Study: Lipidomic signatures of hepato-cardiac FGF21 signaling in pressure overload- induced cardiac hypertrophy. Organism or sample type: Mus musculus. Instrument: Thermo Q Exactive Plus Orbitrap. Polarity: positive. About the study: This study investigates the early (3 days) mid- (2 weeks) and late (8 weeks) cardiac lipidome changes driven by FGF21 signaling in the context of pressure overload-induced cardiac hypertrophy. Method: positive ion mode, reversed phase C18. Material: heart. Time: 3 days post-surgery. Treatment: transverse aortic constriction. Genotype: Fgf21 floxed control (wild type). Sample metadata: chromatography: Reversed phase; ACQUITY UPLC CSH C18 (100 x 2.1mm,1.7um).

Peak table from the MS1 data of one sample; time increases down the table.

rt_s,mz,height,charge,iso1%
1053,890.8902,7.4e5,1,62
1056,1030.9740,1.8e5,1,79
1057,1056.9895,7.0e4,1,79
1057,1004.9582,1.3e5,1,71
1057,974.9475,1.2e5,1,63
1059,948.9319,1.2e5,-,-
1059,253.1431,7.0e4,-,-
1062,1044.9891,3.8e5,1,75
1062,1071.0053,1.7e5,1,85
1062,1087.0369,1.1e5,-,-
1062,779.5930,6.2e4,-,-
1063,1097.0210,3.6e5,1,73
1063,1018.9733,2.1e5,1,84
1064,1123.0367,5.1e5,1,78
1064,1165.0849,1.9e5,-,-
1064,736.5429,7.6e4,-,-
1065,1149.0517,7.5e4,-,-
1068,1111.0373,1.3e5,-,-
1068,1175.0656,7.7e4,-,-
1069,384.3467,6.2e4,-,-
1073,1167.1004,3.5e5,1,82
1073,1073.0209,1.7e5,1,65
1073,1141.0841,1.2e5,1,94
1073,1183.1298,8.9e4,-,-
1073,374.2895,8.1e4,-,-
1074,1125.0525,1.0e6,1,84
1074,1099.0370,3.1e5,1,81
1074,1195.1297,2.9e5,-,-
1074,1210.1495,2.1e5,-,-
1074,786.7003,8.2e4,-,-
1075,1331.2497,1.3e6,1,104
1075,1151.0679,3.9e5,1,87
1075,480.3167,6.4e4,-,-
1076,1177.0833,7.7e4,1,67
1077,1113.0522,1.2e5,-,-
1077,250.1435,7.1e4,-,-
1077,749.5455,6.3e4,-,-
1078,1139.0681,1.6e5,1,92
1080,408.2533,7.6e4,-,-
1080,422.2693,6.2e4,-,-
1081,227.2004,7.2e4,-,-
1082,1169.1159,2.3e5,1,88
1082,1211.1621,1.7e5,1,87
1082,723.5306,1.4e5,-,-
1083,1153.0841,7.1e5,1,88
1083,1127.0682,6.8e5,1,80
1083,1101.0524,2.7e5,1,76
1083,1195.1313,2.5e5,1,95
1083,1223.1619,1.7e5,1,99
1083,1237.1775,1.5e5,1,101
1083,658.5103,8.2e4,-,-
1085,1179.1001,1.5e5,1,78
1087,348.2010,7.9e4,-,-
1087,1142.0877,9.8e4,-,-
1090,573.4402,1.1e5,-,-
1090,332.2094,7.0e4,-,-
1092,1155.0998,4.7e5,1,91
1092,1181.1154,3.0e5,1,83
1092,1129.0837,2.3e5,1,84
1092,1197.1474,1.8e5,1,81
1092,1225.1763,1.5e5,-,-
1092,1239.1933,1.2e5,1,89
1092,1223.1628,1.1e5,-,-
1093,171.1014,7.6e4,-,-
1094,544.3484,6.2e4,-,-
1096,514.3377,6.2e4,-,-
1096,562.4029,6.4e4,-,-
1099,441.3614,8.1e4,-,-
1100,564.3743,7.7e4,-,-
1101,1183.1307,2.4e5,1,89
1101,1157.1151,1.3e5,1,78
1101,1209.1461,1.2e5,1,98
1101,414.3575,6.6e4,-,-
1102,472.3561,9.6e4,-,-
1103,422.2692,6.7e4,-,-
1106,456.3317,7.2e4,-,-
1107,504.3528,1.7e5,-,-
1108,546.4000,1.6e5,-,-
1108,502.3736,1.4e5,-,-
1108,472.3269,1.2e5,-,-
1108,358.2224,8.3e4,-,-
1108,500.3219,8.2e4,-,-
1108,447.3143,7.7e4,-,-
1108,234.1486,7.5e4,-,-
1108,402.3210,6.8e4,-,-
1108,227.2113,6.4e4,-,-
1108,332.2091,6.2e4,-,-
1108,590.4262,1.5e5,-,-
1108,386.2897,1.3e5,-,-
1108,479.3924,1.0e5,-,-
1108,500.3587,6.7e4,-,-
1108,558.3641,6.3e4,-,-
1108,488.3005,6.2e4,-,-
1109,502.3368,1.5e5,-,-
1109,168.1018,1.4e5,-,-
1109,1211.1620,1.1e5,1,101
1109,419.2831,7.3e4,-,-
1109,1185.1462,6.9e4,-,-
1110,665.4601,7.5e4,-,-
1110,428.3367,7.3e4,-,-
1110,151.1116,6.6e4,-,-
1111,318.2270,7.1e4,-,-
1111,406.2433,6.3e4,-,-
1112,226.1799,1.9e5,-,-
1112,320.2063,1.4e5,-,-
1112,386.2532,1.4e5,-,-
1112,396.4560,9.7e4,-,-
1112,550.3587,6.7e4,-,-
1112,540.4472,1.1e5,-,-
1112,705.5185,7.4e4,-,-
1112,283.1538,6.3e4,-,-
1113,661.4927,9.0e4,-,-
1113,517.3355,7.9e4,-,-
1113,177.1273,7.1e4,-,-
1114,516.3529,1.1e5,-,-
1114,548.3793,1.1e5,-,-
1114,455.3874,7.8e4,-,-
1114,522.3637,7.1e4,-,-
1115,440.3578,3.3e5,-,-
1115,474.3423,1.6e5,-,-
1115,584.4734,8.4e4,-,-
1115,676.6717,7.5e4,-,-
1115,235.1690,7.4e4,-,-
1115,300.2892,6.3e4,-,-
1116,515.4242,8.3e5,1,35
1116,502.4115,3.5e5,-,-
1116,486.3553,3.3e5,1,26
1116,617.4664,9.7e4,-,-
1116,160.0862,7.4e4,-,-
1116,534.3275,7.1e4,-,-
1116,516.3898,6.2e4,-,-
1117,460.3265,2.2e5,-,-
1117,556.4420,1.1e5,-,-
1117,378.2119,8.0e4,-,-
1117,486.3710,7.4e4,-,-
1118,540.5351,7.0e4,-,-
1118,209.1171,6.8e4,-,-
1118,350.2531,6.7e4,-,-
1118,618.4215,6.4e4,-,-
1118,490.3371,2.1e5,-,-
1118,482.4049,1.9e5,-,-
1118,372.2739,1.6e5,-,-
1118,334.1845,1.1e5,-,-
1118,506.4203,7.1e4,-,-
1119,244.1904,8.8e4,-,-
1119,476.2853,7.8e4,-,-
1119,389.2725,7.7e4,-,-
1119,442.2798,7.3e4,-,-
1119,475.2885,6.8e4,-,-
1119,188.0534,6.7e4,-,-
1119,520.3118,6.3e4,-,-
1120,362.2529,2.3e5,-,-
1120,530.4430,1.4e5,-,-
1120,392.2869,9.1e4,-,-
1120,501.3994,8.3e4,-,-
1121,570.4576,1.6e5,-,-
1121,153.0908,1.3e5,-,-
1121,474.3798,1.2e5,-,-
1121,543.4555,1.1e5,-,-
1122,329.2472,1.3e5,-,-
1122,442.3161,8.9e4,-,-
1122,288.2528,6.6e4,-,-
1123,488.3579,1.3e5,-,-
1123,372.3466,7.8e4,-,-
1123,187.1052,6.6e4,-,-
1124,222.1486,1.9e5,-,-
1124,458.3407,8.1e4,-,-
1124,239.1639,6.1e4,-,-
1125,501.4083,1.0e6,-,-
1125,516.3320,2.4e5,-,-
1125,400.2689,1.5e5,-,-
1125,512.4158,1.3e5,-,-
1125,346.2582,1.0e5,-,-
1125,530.3689,9.9e4,-,-
1125,648.4619,8.7e4,-,-
1125,155.1065,8.0e4,-,-
1125,422.3836,7.9e4,-,-
1126,487.3926,7.2e5,-,-
1126,529.4398,4.0e5,-,-
1126,478.3889,3.0e5,-,-
1126,473.3770,2.9e5,-,-
1126,416.3002,2.1e5,1,27
1126,404.3002,1.7e5,-,-
1126,430.3159,1.7e5,-,-
1126,634.4525,1.1e5,-,-
1126,578.3898,7.7e4,-,-
1126,441.3717,6.9e4,-,-
1126,779.5932,6.8e4,-,-
1126,463.3094,6.3e4,-,-
1126,195.1015,6.1e4,-,-
1127,408.2951,1.5e5,-,-
1127,418.3159,9.0e4,-,-
1127,476.3580,7.0e4,-,-
1127,574.3949,6.5e4,-,-
1127,251.1639,6.2e4,-,-
1127,422.3108,6.2e4,-,-
1128,267.1587,1.0e5,-,-
1128,255.1587,7.5e4,-,-
1129,358.2585,1.9e5,-,-
1129,614.4840,1.1e5,-,-
1129,485.3877,1.1e5,-,-
1129,459.3613,8.3e4,-,-
1129,446.3475,7.0e4,-,-
1130,211.1934,1.3e6,1,12
1130,227.2060,4.7e5,-,-
1130,432.2951,2.9e5,-,-
1130,252.2278,2.5e5,-,-
1130,238.2122,2.4e5,-,-
1130,488.3958,2.4e5,-,-
1130,500.3709,2.0e5,-,-
1130,376.2688,2.0e5,-,-
1130,315.2310,1.8e5,-,-
1130,183.1014,1.3e5,-,-
1130,492.4045,1.3e5,-,-
1130,450.3574,1.1e5,-,-
1130,374.2167,8.1e4,-,-
1130,398.2898,6.9e4,-,-
1130,199.1691,6.4e4,-,-
1130,429.3252,6.1e4,-,-
1130,338.3409,4.3e5,1,24
1130,444.3317,1.0e5,-,-
1130,181.1221,8.8e4,-,-
1130,576.3742,8.5e4,-,-
1130,269.2471,7.7e4,-,-
1130,197.1171,7.5e4,-,-
1130,260.1489,7.2e4,-,-
1130,512.5038,6.7e4,-,-
1130,536.3431,6.5e4,-,-
1130,494.3323,6.2e4,-,-
1131,356.2428,1.4e5,-,-
1131,219.1378,7.9e4,-,-
1132,448.2901,2.6e5,-,-
1132,392.2274,6.8e4,-,-
1133,572.4369,3.5e5,-,-
1133,226.2123,1.8e5,-,-
1133,266.2435,1.4e5,-,-
1133,227.1275,1.3e5,-,-
1133,428.3004,1.2e5,-,-
1133,371.1007,1.1e5,-,-
1133,263.0811,1.0e5,-,-
1133,432.2379,1.0e5,-,-
1133,384.2741,9.9e4,-,-
1133,562.3586,8.2e4,-,-
1133,544.3846,7.3e4,-,-
1133,486.3062,7.2e4,-,-
1133,604.4057,7.1e4,-,-
1133,562.3946,6.4e4,-,-
1133,528.4106,3.7e5,-,-
1133,660.4893,2.3e5,-,-
1133,445.1198,1.3e5,-,-
1133,518.3688,1.2e5,-,-
1133,534.3634,1.0e5,-,-
1133,193.1222,9.1e4,-,-
1133,237.1483,8.7e4,-,-
1133,418.2433,7.7e4,-,-
1133,699.5957,7.6e4,-,-
1133,548.3428,7.3e4,-,-
1134,239.2245,5.7e5,1,14
1134,213.1904,4.7e5,1,11
1134,484.3841,3.7e5,-,-
1134,388.2688,3.3e5,-,-
1134,458.3110,1.5e5,-,-
1134,532.3482,1.2e5,-,-
1134,414.2846,1.1e5,-,-
1134,532.3845,9.3e4,-,-
1134,678.4788,9.1e4,-,-
1134,329.1048,7.3e4,-,-
1134,472.2905,6.8e4,-,-
1134,431.3209,6.7e4,-,-
1134,416.3367,6.5e4,-,-
1135,225.2090,1.4e6,-,-
1135,616.4631,3.1e5,-,-
1135,402.2845,2.8e5,1,26
1135,486.3429,1.1e5,-,-
1135,792.5690,8.3e4,-,-
1135,590.3901,8.2e4,-,-
1135,490.3736,7.0e4,-,-
1136,704.5154,1.8e5,-,-
1136,748.5419,1.4e5,-,-
1137,167.1177,3.2e5,-,-
1137,286.3099,2.5e5,1,20
1137,228.1047,2.3e5,-,-
1137,153.1384,2.3e5,-,-
1137,429.2891,1.8e5,-,-
1137,443.3048,1.7e5,-,-
1137,272.2579,1.2e5,-,-
1137,185.1647,1.1e5,-,-
1137,245.1645,1.0e5,-,-
1137,298.2220,8.9e4,-,-
1137,415.2734,8.9e4,-,-
1137,466.4101,7.4e4,-,-
1137,181.1698,6.4e4,-,-
1137,262.0499,6.4e4,-,-
1138,346.3098,9.6e5,1,21
1138,473.2643,5.8e5,1,28
1138,374.3411,4.1e5,-,-
1138,348.3254,3.4e5,-,-
1138,230.2475,2.9e5,-,-
1138,229.2272,2.5e5,-,-
1138,326.3782,2.2e5,-,-
1138,298.3464,2.1e5,-,-
1138,270.3150,2.0e5,-,-
1138,258.2787,1.9e5,-,-
1138,369.4278,1.9e5,-,-
1138,376.3567,1.6e5,-,-
1138,550.6284,1.4e5,1,56
1138,169.1334,1.2e5,-,-
1138,195.1855,1.1e5,-,-
1138,182.1902,9.7e4,-,-
1138,157.1698,9.0e4,-,-
1138,343.2949,8.9e4,-,-
1138,276.2682,8.7e4,-,-
1138,243.0190,8.3e4,-,-
1138,300.3257,7.8e4,-,-
1138,400.3782,6.7e4,-,-
1138,248.1491,6.7e4,-,-
1138,342.2478,6.2e4,-,-
1138,402.3574,6.1e4,-,-
1139,514.5345,9.3e5,1,39
1139,486.5030,9.0e5,1,38
1139,458.4716,6.2e5,1,37
1139,242.2838,3.8e5,1,16
1139,284.3308,3.0e5,-,-
1139,180.1018,2.9e5,-,-
1139,542.5659,2.8e5,1,40
1139,176.1281,2.4e5,-,-
1139,176.1392,2.2e5,-,-
1139,228.2683,2.1e5,-,-
1139,251.1962,1.8e5,-,-
1139,256.2994,1.3e5,-,-
1139,312.3618,1.0e5,-,-
1139,166.0862,8.6e4,-,-
1139,197.1648,6.2e4,-,-
1140,365.1049,1.4e5,-,-
1140,251.2326,8.2e4,-,-
1140,277.9099,6.4e4,-,-
1141,261.2284,4.5e5,-,-
1141,197.1762,3.1e5,-,-
1141,210.1964,2.8e5,1,11
1141,213.2073,2.6e5,-,-
1141,157.1084,2.5e5,-,-
1141,267.2276,2.3e5,-,-
1141,219.2179,2.2e5,-,-
1141,232.2212,1.5e5,-,-
1141,420.8851,1.4e5,-,-
1141,264.9282,1.2e5,-,-
1141,261.1306,1.1e5,-,-
1141,352.8975,1.1e5,-,-
1141,162.1601,1.0e5,-,-
1141,160.1809,9.6e4,-,-
1141,242.1205,9.2e4,-,-
1141,515.8920,7.8e4,-,-
1143,430.9140,8.8e5,1,6
1143,362.9261,6.9e5,1,5
1143,498.9017,5.5e5,-,-
1143,566.8895,4.6e5,1,9
1143,702.8645,3.3e5,-,-
1143,634.8770,3.2e5,-,-
1143,158.9641,3.0e5,-,-
1143,164.1282,2.9e5,-,-
1143,770.8520,2.3e5,-,-
1143,838.8393,1.7e5,-,-
1143,242.9254,1.5e5,-,-
1143,294.9388,1.4e5,-,-
1143,488.8728,1.0e5,-,-
1143,447.9042,1.0e5,-,-
1143,446.8880,9.8e4,-,-
1143,624.8485,9.0e4,-,-
1143,556.8607,9.0e4,-,-
1143,378.9003,8.7e4,-,-
1143,906.8270,8.6e4,-,-
1143,208.0870,7.7e4,-,-
1143,514.8759,7.2e4,-,-
1143,583.8794,7.1e4,-,-
1143,692.8355,6.9e4,-,-
1143,413.8850,6.5e4,-,-
1144,174.1602,1.8e5,-,-
1144,172.0944,1.7e5,-,-
1144,608.8776,1.4e5,-,-
1144,164.9206,1.1e5,-,-
1144,540.8903,1.0e5,-,-
1144,179.0353,7.2e4,-,-
1147,335.1629,6.2e4,-,-
1148,173.2012,1.0e5,-,-
1149,212.2121,1.2e5,-,-
1151,156.0421,3.0e5,-,-
1151,379.0135,1.0e5,-,-
1159,217.1046,2.3e5,-,-
1160,453.1674,1.1e5,1,26
1162,291.2719,6.6e4,-,-
1168,195.1227,1.4e5,-,-
1192,195.1227,1.4e5,-,-
